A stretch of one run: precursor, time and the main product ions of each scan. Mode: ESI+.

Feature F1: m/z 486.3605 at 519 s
strong (>30%): 374.2296 486.3552
medium (5-30%): 152.0702 153.0802 164.0727 179.0672 223.1110 227.0835 228.2287 245.0924 277.7798 284.2635 320.8507 333.1837 335.1476 353.1803 370.0532 375.2336 443.8885 445.2981 470.3613 484.4719

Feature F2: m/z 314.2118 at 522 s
strong (>30%): 175.0565 314.2074
medium (5-30%): 120.0323 120.0781 128.0553 146.0918 154.1182 156.0757 173.0833 174.0499 176.0641 181.0212 182.2144 186.0508 188.0686 189.0697 192.0637 196.9807 200.0660 215.0873 249.2521 312.3157

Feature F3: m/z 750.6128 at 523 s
strong (>30%): 184.0668 413.2625 414.2649
medium (5-30%): 185.0673 301.1359 391.2800 415.2664 431.2723 748.4619 748.6167
weak (<5%): 106.0618 124.9988 149.0500 189.0697 199.1225 333.1649 360.3239 365.1735 415.1641 418.3443 747.5541 750.6113

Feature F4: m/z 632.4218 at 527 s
strong (>30%): 251.0855 266.1350 269.0984 293.1660 308.1367 367.1690 575.3647 630.4148
medium (5-30%): 136.0685 205.0826 205.1192 211.0932 241.0997 246.1403 253.1086 264.1273 309.1430 311.1846 340.1120 383.1646 414.2611 426.8150

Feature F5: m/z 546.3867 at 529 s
strong (>30%): 165.0471 183.0615 183.1657 184.0699 185.0766 201.0728 203.1037 207.0589 213.0800 226.0759 248.1240 261.0359 265.1440 281.1350 293.1783 306.1447 432.2351 437.2106 489.3152 490.3494 544.3571
medium (5-30%): 434.2476

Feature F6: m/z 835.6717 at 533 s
strong (>30%): 184.0684 297.0971 361.2715 362.2730 413.2634 441.2948 442.2918 776.5845 835.6655
medium (5-30%): 239.1238 334.9731 391.2023 413.8164 414.2668 414.3833 415.2652 443.4112 474.3734 476.3612 477.3214 832.7091 833.5190

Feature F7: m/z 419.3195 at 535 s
strong (>30%): 149.0177 194.1319
medium (5-30%): 118.0808 125.0295 130.9924 133.9671 148.9192 171.0545 184.0374 211.1269 225.0313 255.2277 263.1520 286.2765 293.0419 305.0038 315.1706 331.1460 359.2901 395.2975 398.4803 417.3165

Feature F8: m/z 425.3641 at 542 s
strong (>30%): 122.9999 135.1072 163.0041 169.0049 174.9893 181.9703 196.1162 220.9238 221.0408 228.9942 233.2226 259.1490 273.0056 286.2933 294.1907 300.2171 311.1884 365.2314 377.2952 388.2680 392.2731 394.3011

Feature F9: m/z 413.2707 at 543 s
strong (>30%): 189.0099 301.1366
medium (5-30%): 107.0438 107.9598 117.0625 158.0133 170.9965 172.7947 173.0354 184.0753 190.0208 219.0046 240.9888 247.0774 257.1864 272.9532 301.0384 309.1073 321.8211 392.2025 411.3392 413.2746

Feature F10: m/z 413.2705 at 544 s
strong (>30%): 171.0013 189.0113 213.9870 301.1372 413.2671
medium (5-30%): 172.0057 172.1023 173.0354 190.0141 214.9777 241.0290 300.1932 302.1407 303.1685 304.1393 307.0783 313.1923 320.1458 331.2221 345.2355 357.1288 403.9920

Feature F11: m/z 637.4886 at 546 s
strong (>30%): 269.1448 278.1339 280.1497 289.1934 309.2119 310.1591 311.1598 317.1784 335.1899 336.1867 353.1986 363.2615 381.2696 423.2796 441.2787 465.3310 466.3238 477.3166 525.3592 553.4221 577.4547 578.4594

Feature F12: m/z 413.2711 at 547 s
strong (>30%): 170.9987 189.0097 301.1366 302.1374
medium (5-30%): 153.1245 155.0220 174.0469 178.0144 181.0160 185.0265 185.1862 187.0891 188.0128 190.0107 259.2738 270.1007 303.1440 304.2014 319.1510 339.2247 394.3010 409.2654

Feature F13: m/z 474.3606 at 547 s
strong (>30%): 125.0525 153.0493 362.2278 363.2274
medium (5-30%): 97.0238 104.0106 107.0417 116.0506 121.0088 171.0024 171.0581 182.9915 193.1600 213.1639 250.1030 250.1275 261.9622 309.1314 316.2167 353.1653 364.2296 417.2948

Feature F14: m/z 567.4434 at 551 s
strong (>30%): 248.1234 266.1343 277.1720
medium (5-30%): 163.0749 173.0876 184.8831 202.1163 220.1274 222.1129 249.1245 254.0560 260.1619 267.1334 270.2773 279.1577 283.2681 284.2879 310.1783 313.1818 327.1571 457.3099 551.1662

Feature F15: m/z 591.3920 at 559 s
strong (>30%): 213.0700 591.3857
medium (5-30%): 87.9996 186.0815 195.0624 211.0572 212.0565 241.1362 268.1205 271.1392 339.2208 361.2208 394.2392 399.2602 420.2328 444.5233 480.2651 481.2746 531.3622 532.3781 535.3692 589.4366

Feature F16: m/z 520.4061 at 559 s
strong (>30%): 250.1391 278.1340 404.0610 408.2691 520.3985
medium (5-30%): 91.0759 121.0924 128.1279 135.0729 191.0971 207.0022 209.1114 217.1366 225.0689 231.1981 282.2787 316.1825 343.3315 406.2494 407.2387 408.0823 517.3264

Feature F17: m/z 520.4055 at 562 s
strong (>30%): 250.1397 520.4004
medium (5-30%): 176.0844 191.0981 208.1337 209.1172 225.0665 232.1310 233.1313 237.1064 251.1422 251.1720 269.8685 278.1335 296.1454 305.1633 404.0817 406.0774 407.2336 408.2728 419.3304 461.3506

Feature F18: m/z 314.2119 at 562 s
strong (>30%): 175.0570 188.0658 314.2089
medium (5-30%): 55.0855 146.0589 148.0680 170.0514 174.0490 174.1072 174.1519 176.0605 186.0476 189.0728 194.0708 201.0647 202.0774 208.1107 226.1129 230.1064 270.2151 312.1963 312.3123

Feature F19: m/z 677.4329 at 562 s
strong (>30%): 113.1243 181.0534 237.1034 239.0865 251.0932 270.9744 297.0864 307.1436 311.1472 320.1434 322.1634 331.2036 335.2119 338.1309 348.2693 370.2674 452.2183 617.3885 674.4565 675.4631
medium (5-30%): 130.1510 188.1437

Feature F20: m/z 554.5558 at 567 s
strong (>30%): 270.2758 311.2882 554.5483
medium (5-30%): 133.0798 146.0969 220.9257 221.0381 236.1489 249.2213 254.1325 261.1678 262.2460 283.2597 298.3065 299.3149 312.3445 313.1742 403.9602 413.1976 479.3406 551.6362 552.6320

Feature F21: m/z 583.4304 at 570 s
strong (>30%): 161.0518 211.0587 225.0711
medium (5-30%): 179.0663 181.0386 193.0456 197.0749 207.0651 213.0726 226.0795 229.0661 235.0564 243.0406 243.0810 253.0610 256.2552 257.2581 264.1154 284.2903 311.2870 519.3708 581.3720

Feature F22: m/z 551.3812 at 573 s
strong (>30%): 270.2745 298.3123 311.1603 311.2900 313.1735
medium (5-30%): 133.0836 139.1449 189.1606 231.0796 248.9669 266.1688 289.1926 297.2823 304.1290 314.1843 338.2402 340.3658 352.2391 366.1982 393.3698 417.1949 536.5011

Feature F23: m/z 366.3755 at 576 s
strong (>30%): 284.2929 285.2943
medium (5-30%): 93.0592 97.0552 100.0734 111.0746 125.0886 127.0331 139.1424 142.1201 151.1051 184.1640 185.8774 189.1686 191.1771 254.8178 257.2596 298.1524 310.3431 324.1487 336.0809 341.1625

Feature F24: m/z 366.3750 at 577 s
strong (>30%): 284.2907 285.2919
medium (5-30%): 102.0857 105.0622 107.0794 109.0934 111.1101 121.0677 121.0918 128.1003 130.1169 135.1070 143.1749 149.0501 160.1082 200.1966 205.1904 212.1888 227.2510 251.1150 284.2296 285.9597

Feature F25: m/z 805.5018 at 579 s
strong (>30%): 184.0680 471.2366 527.2940 802.6624
medium (5-30%): 185.0713 186.0736 258.1025 283.1140 311.1072 403.0323 415.1705 416.1740 472.2368 473.2392 519.3588 529.3105 563.2285 581.2311 605.3964 607.2580 801.6713 802.5497

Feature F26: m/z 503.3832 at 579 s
strong (>30%): 104.9927 167.0291 169.0441 170.0509 390.2570 393.2184 394.2258 395.2335
medium (5-30%): 78.0784 138.8538 159.0076 184.0696 187.0564 195.9935 199.1087 231.0943 245.1202 275.1563 335.1803 390.1832 395.2733 445.3986

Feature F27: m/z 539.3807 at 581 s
strong (>30%): 256.2588 284.2916 299.1602 311.2920 313.1756
medium (5-30%): 102.0015 102.0819 107.9577 122.0904 173.0511 186.1733 212.9087 225.0673 263.1981 265.1602 276.1478 281.1681 281.7469 300.1660 312.2986 426.4500 426.8158

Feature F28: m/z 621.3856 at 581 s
strong (>30%): 158.9602 161.0516 207.0601 235.0553 253.0693 285.0426 299.0568 299.2357 305.9776 340.3705 352.3175 353.8054 401.3013 428.2021 431.2334 462.3190 507.3130 508.3278 509.3061 536.4319 619.4198 621.3779

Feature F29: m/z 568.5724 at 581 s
strong (>30%): 284.2907 311.2862 568.5668
medium (5-30%): 109.0936 111.1083 121.0571 193.0441 193.1326 205.9068 282.1344 283.2606 284.1599 284.2608 285.2942 300.2622 301.3043 312.3021 312.3233 313.3260 329.1674 331.1534 565.4294

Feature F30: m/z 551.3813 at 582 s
strong (>30%): 184.0726 202.8180 225.0382 239.2347 249.1710 270.2775 270.3071 276.9054 283.2624 284.2974 311.1654 311.2925 312.1651 312.3022 313.1745 315.2026 321.6855 328.2057 423.4642 548.4377 549.3187
medium (5-30%): 278.2180

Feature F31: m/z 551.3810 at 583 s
strong (>30%): 263.2002 270.2743 281.1390 283.2621 311.1627 311.2868 313.1752 314.1826 319.1352
medium (5-30%): 133.0636 173.1216 231.2033 241.1986 248.0006 271.9710 274.2726 314.7608 315.1492 420.3374 526.6611 538.2945 549.4719

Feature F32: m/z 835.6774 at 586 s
strong (>30%): 184.0692 297.0958 336.1436 361.2712
medium (5-30%): 83.8754 203.1669 279.0845 305.8736 399.2042 409.2130 474.3651 475.3778 519.4368 540.3612 652.6694 661.4718 667.4259 688.4729 731.4393 772.6427 778.5903 833.4846

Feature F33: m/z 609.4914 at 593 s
strong (>30%): 204.1336 276.1189
medium (5-30%): 174.1255 177.1249 202.1154 205.1360 248.1261 249.1738 250.1393 268.1587 268.1815 277.1237 283.2585 294.1257 311.2887 319.2167 350.1963 356.3529 474.3524 539.3721 571.7335 606.8759

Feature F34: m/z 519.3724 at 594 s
strong (>30%): 104.9921 407.2399 519.3649
medium (5-30%): 69.0249 94.1082 104.9442 106.9862 122.0881 123.0016 184.0699 227.1075 233.1802 253.1722 260.1558 261.1596 345.2169 370.1912 404.0750 406.0755 408.2369 482.3593 517.3784

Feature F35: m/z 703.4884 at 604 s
strong (>30%): 173.0714 175.1158 313.1812 553.3873
medium (5-30%): 117.0924 128.0260 145.0691 156.8945 172.0915 174.0786 177.1049 290.1188 314.1854 352.1300 539.4671 554.3863 555.3850 555.4384 559.8688 701.4497 701.4956 701.5463

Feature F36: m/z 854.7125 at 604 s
strong (>30%): 184.0672
medium (5-30%): 69.8855 94.8624 124.9959 185.0686 210.0698 230.1485 321.1929 326.2098 328.2266 348.1368 349.1443 352.1076 364.1367 390.1948 407.1634 553.3757 554.3558 554.3900 596.3591 851.6642 852.6664

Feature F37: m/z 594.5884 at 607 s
strong (>30%): 338.3401 594.5834
medium (5-30%): 109.0896 117.0864 133.0823 179.1182 231.9215 237.1071 283.2699 284.2675 288.1957 291.1994 312.3174 339.3410 403.7408 485.2791 493.2401 496.4798 513.4415 591.3964 591.5173 592.3693

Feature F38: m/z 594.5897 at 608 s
strong (>30%): 103.0692 283.2598 288.1931 338.3347 339.3430 346.2342 356.3430 480.3251 481.2892 591.4242
medium (5-30%): 121.0526 284.2721 285.2507 311.2832 312.3266 314.2035 330.2270 349.0014 363.2835 421.2314 576.5630 592.4552

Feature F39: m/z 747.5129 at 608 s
strong (>30%): 184.0677 217.0999
medium (5-30%): 133.0820 193.1214 193.9268 213.1353 214.1321 215.1171 217.0685 218.1031 219.1017 265.2021 286.1785 288.1941 360.1315 442.2764 537.3259 559.8461 603.5388 689.5002 744.5549 745.5488

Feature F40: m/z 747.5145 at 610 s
strong (>30%): 184.0668 217.0994
medium (5-30%): 86.0893 215.1207 218.1046 219.1286 251.0831 269.0985 286.1715 288.1970 289.1973 300.0695 335.1849 379.1533 478.3311 688.5098 743.5202 744.5280 744.5839 745.4636
weak (<5%): 181.1102 553.3987

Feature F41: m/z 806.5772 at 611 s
strong (>30%): 274.1774 275.1816 276.1574
medium (5-30%): 129.8568 184.0685 240.1287 273.1727 276.0383 277.1553 278.0398 279.1755 320.1527 362.1661 380.1775 395.1962 416.1979 436.2249 459.2968 504.9663 553.3873 669.6117 803.6628

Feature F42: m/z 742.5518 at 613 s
strong (>30%): 217.0992 251.0885 269.0981 270.1046
medium (5-30%): 58.0669 118.0854 169.0676 184.0670 210.1227 216.0824 223.0934 234.0841 239.0508 306.1324 308.1405 309.1472 313.0946 324.1604 365.9211 381.2273 585.2683 603.5352

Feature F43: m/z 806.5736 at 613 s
strong (>30%): 274.1760 276.1568
medium (5-30%): 123.0378 184.0671 227.1891 272.1585 272.1952 273.1620 274.2745 275.1792 277.0344 277.1593 338.1642 338.2886 360.1364 374.1674 434.2128 436.2383 473.7217 481.2995 553.3875 731.5693

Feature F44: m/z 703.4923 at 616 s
strong (>30%): 78.0878 133.0804 168.0271 172.1050 173.0751 173.1200 175.1161 313.1815 376.3666 446.3216 522.4448 553.3912 554.4023 582.3230
medium (5-30%): 170.0863 174.1110 176.1389 301.7514 371.1355 549.5173 631.2785 685.5916

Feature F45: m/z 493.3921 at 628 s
strong (>30%): 269.1312 377.0416 378.0500 381.2594 382.2566 493.3849
medium (5-30%): 154.1209 162.0200 179.1365 216.2748 217.0363 223.1223 235.8981 253.2735 253.7740 270.1369 285.0223 313.1711 341.2949 352.8926 455.1343 461.4250

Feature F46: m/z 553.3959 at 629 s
strong (>30%): 313.1762
medium (5-30%): 167.0272 263.1896 312.1704 314.1788
weak (<5%): 125.0181 125.1497 147.8479 185.0402 200.9577 221.7840 233.1437 265.8344 272.9827 281.2043 283.2555 294.1772 299.0600 315.2201 354.2095 550.6284 551.3658

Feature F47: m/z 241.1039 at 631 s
strong (>30%): 98.9520 134.0869 134.9754 136.9474 142.9134 161.0970 170.0801 182.0751 183.0859 184.0755 186.0457 198.1064 199.1175 201.1270 211.1211 214.1267 223.1175 223.1431 224.1160 225.1401 227.1494 239.1498

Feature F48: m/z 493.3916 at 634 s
strong (>30%): 381.2570
medium (5-30%): 80.9329 103.0690 133.0794 163.0749 223.1634 233.1493 264.0818 269.1329 270.0219 284.2899 313.1951 376.1013 377.0511 378.0465 381.0796 381.7868 382.2576 383.2596 393.2266 478.4946 490.3922

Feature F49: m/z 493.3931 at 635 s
strong (>30%): 381.2553
medium (5-30%): 177.1043 177.1546 181.0795 198.1294 223.1212 237.2250 257.2361 269.1282 305.2873 317.0616 356.2327 376.0457 377.0511 378.0480 380.0547 381.3039 382.2567 383.2528 431.4088 490.3557 491.1931

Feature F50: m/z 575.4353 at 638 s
strong (>30%): 119.0207 127.0673 181.0478 187.1378 191.0969 215.1639 229.1263 251.1590 253.1714 260.1570 271.1891 272.2003 304.1870 327.1819 355.2016 355.9857 357.1391 463.3000 464.3017 515.3916 517.4159 527.9348

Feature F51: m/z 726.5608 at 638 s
strong (>30%): 251.0848 269.0997 554.3979 661.4644 667.5256
medium (5-30%): 173.0701 210.0691 252.0876 294.1275 308.1484 309.1480 340.2065 354.2199 382.2234 397.2928 512.3581 536.3812 576.4180 658.5018 662.4695 666.5290 668.5317

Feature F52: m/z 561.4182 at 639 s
strong (>30%): 68.9207 94.0559 136.0684 141.0503 162.9987 169.0412 177.0756 182.7787 189.0643 281.1686 288.1931 305.9733 306.1334 337.1595 345.8189 446.2550 449.2800 450.2821 506.7979 557.3433 559.3835 559.4544

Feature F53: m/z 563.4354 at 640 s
strong (>30%): 561.4099 563.4271
medium (5-30%): 77.9680 122.1147 123.1061 170.0522 173.0697 201.1105 236.9877 256.9762 274.1680 290.1988 304.1745 327.1905 330.2711 336.2166 355.9723 449.2961 450.2871 547.5583 560.3182 560.4548

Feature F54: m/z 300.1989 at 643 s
strong (>30%): 137.0844 146.0747 153.8834 175.0533 176.0682 189.0707 242.1011 284.1286 289.2016 300.1945
medium (5-30%): 130.0577 146.0564 157.0862 159.0599 173.0792 186.0586 201.0740 202.0812 229.0959 272.1935 285.0281 286.1395

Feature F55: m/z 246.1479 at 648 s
strong (>30%): 175.0568
medium (5-30%): 68.0580 69.0118 118.9560 133.0454 146.0512 147.0605 155.0487 161.0415 162.0468 176.0645 186.0458 188.0688 188.1222 189.0731 190.1168 203.1497 205.0940 215.0566 217.1390 232.1062 244.1590

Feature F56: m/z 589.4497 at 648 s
strong (>30%): 111.1146 117.9555 121.0921 133.0798 151.1419 157.0744 161.1248 192.1744 251.2261 265.1760 281.1862 282.2748 335.2647 397.2861 421.4932 474.3144 477.3303 498.0543 530.3657 533.5192 587.4426 589.4432

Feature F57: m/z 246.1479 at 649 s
strong (>30%): 175.0562 246.1441
medium (5-30%): 57.0192 109.0644 119.0275 131.0652 134.0477 145.0262 147.0578 148.0657 159.0651 186.0428 186.1189 188.0790 188.1242 204.1660 214.1499 231.1036 232.0786 232.1059 233.1011 234.1016

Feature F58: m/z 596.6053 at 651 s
strong (>30%): 94.0348 133.0772 149.0363 167.0464 190.1164 211.1642 239.0920 283.1172 283.2595 310.9986 311.2889 312.3194 329.2006 338.3403 353.8197 355.0659 489.3666 492.4346 527.4509 578.8386 593.4610 594.5808

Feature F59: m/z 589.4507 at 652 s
strong (>30%): 95.0836 122.0928 163.1113 201.1557 217.1568 219.1877 231.1950 247.1463 247.1657 249.1589 265.1837 283.1899 313.1683 315.3163 392.2822 405.9829 474.3159 477.3256 528.4221 530.3856 572.3350 587.4367

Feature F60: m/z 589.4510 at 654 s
strong (>30%): 587.4225 589.4454
medium (5-30%): 148.0759 148.1170 199.1488 230.0318 265.1801 266.1770 283.2054 363.1897 365.2933 418.2465 474.3124 476.3233 476.3580 477.3294 504.9388 529.2869 531.3781 545.3588 587.5292 587.5497

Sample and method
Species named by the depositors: Bacteria
Instrument: maXis
Study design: Bacterial isolates from cystic fibrosis sputum were grown on artificial sputum medium or ISP2 medium and profiled by LC-MS/MS. The design allows comparing the same kind of isolates across the two media.
Method: maXis LC-MS/MS
Health: cystic fibrosis
Medium: ISP2
Material: bacterial culture
Title: CF sputum bacterial isolates
